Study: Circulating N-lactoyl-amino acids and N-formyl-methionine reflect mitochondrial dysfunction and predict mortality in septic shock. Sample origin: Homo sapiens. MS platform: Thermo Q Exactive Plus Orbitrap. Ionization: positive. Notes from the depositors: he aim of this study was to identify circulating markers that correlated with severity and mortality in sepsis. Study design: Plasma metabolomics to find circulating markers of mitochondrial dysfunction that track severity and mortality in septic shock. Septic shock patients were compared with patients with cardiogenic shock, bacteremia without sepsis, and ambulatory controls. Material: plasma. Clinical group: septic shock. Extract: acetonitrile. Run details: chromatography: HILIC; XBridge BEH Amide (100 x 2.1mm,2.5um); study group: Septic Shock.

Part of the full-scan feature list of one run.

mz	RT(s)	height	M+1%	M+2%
182.081	287	7.1e7	7	-
105.110	287	1.8e7	2	-
165.055	287	1.5e7	10	1
136.076	287	1.4e7	7	-
123.044	287	4.7e6	8	-
119.049	287	2.7e6	9	-
147.044	287	2.0e6	9	-
104.107	288	3.4e8	0	-
387.150	288	2.0e6	18	-
350.084	289	2.2e7	14	2
509.176	289	2.0e7	26	5
366.058	289	6.6e6	16	6
246.108	289	1.6e6	8	-
345.129	290	2.1e7	14	2
152.070	290	1.9e7	8	-
138.055	290	4.7e6	8	-
445.181	291	2.5e7	21	4
72.081	291	1.6e7	-	-
328.102	291	1.0e7	14	2
386.155	291	6.6e6	10	5
475.192	291	3.1e6	24	-
128.017	291	1.4e6	8	-
110.060	291	1.3e6	-	-
160.097	293	3.4e7	-	-
212.103	293	5.5e6	10	-
148.097	293	4.9e6	7	-
453.117	293	3.0e6	17	-
188.103	293	1.7e6	7	5
72.081	294	1.8e7	-	-
218.150	294	1.6e6	8	-
126.022	295	9.5e7	0	5
251.036	295	3.1e6	5	9
262.165	295	2.7e6	12	-
127.025	295	2.0e6	-	-
108.011	295	1.6e6	-	-
171.076	296	5.7e6	7	-
86.096	297	4.5e6	6	-
85.028	297	3.9e6	4	-
148.004	297	1.8e6	-	-
174.112	297	1.2e6	9	-
